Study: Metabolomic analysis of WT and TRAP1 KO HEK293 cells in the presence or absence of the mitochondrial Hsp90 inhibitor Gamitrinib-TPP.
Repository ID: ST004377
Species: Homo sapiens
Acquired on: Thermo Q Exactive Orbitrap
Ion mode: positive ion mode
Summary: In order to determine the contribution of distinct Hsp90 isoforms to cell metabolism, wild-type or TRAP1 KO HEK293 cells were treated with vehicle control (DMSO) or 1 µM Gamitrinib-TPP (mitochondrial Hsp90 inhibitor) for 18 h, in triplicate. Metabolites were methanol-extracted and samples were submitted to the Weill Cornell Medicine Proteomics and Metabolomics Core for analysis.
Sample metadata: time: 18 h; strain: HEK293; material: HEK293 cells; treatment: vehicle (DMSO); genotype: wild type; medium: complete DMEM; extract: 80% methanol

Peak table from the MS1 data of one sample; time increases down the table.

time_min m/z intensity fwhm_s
6.68 470.213 2.2e4 13
6.68 302.974 1.8e4 32
6.75 152.071 3.7e4 11
6.75 208.025 2.9e4 71
6.75 259.994 2.3e4 13
6.77 238.012 1.0e5 16
6.77 264.108 1.9e4 15
6.79 144.928 1.8e5 137
6.79 180.102 1.2e5 15
6.82 112.051 1.0e5 20
6.82 329.007 7.5e4 58
6.82 250.080 2.5e4 18
6.84 247.004 2.0e5 70
6.84 262.982 8.8e4 58
6.84 228.098 7.5e4 16
6.84 286.090 2.9e4 15
6.84 344.983 2.4e4 39
6.84 223.009 2.3e4 36
6.86 207.028 2.2e4 31
6.91 200.128 3.3e4 36
6.91 153.139 1.8e4 47
6.93 199.001 1.0e5 9
6.93 200.997 3.6e4 9
6.95 352.062 8.1e4 16
6.95 316.014 4.1e4 20
6.95 308.027 2.7e4 15
6.95 132.987 1.9e4 16
6.95 434.065 1.8e4 15
6.97 103.054 5.3e4 5
6.97 189.123 4.1e4 15
6.97 266.016 3.1e4 16
6.97 77.038 3.1e4 6
6.97 291.254 2.7e4 27
6.97 260.160 2.4e4 21
6.99 149.060 1.6e5 6
6.99 139.098 7.4e4 8
6.99 283.982 2.0e4 16
6.99 164.107 1.9e4 303
6.99 270.005 1.9e4 15
6.99 126.022 1.8e4 48
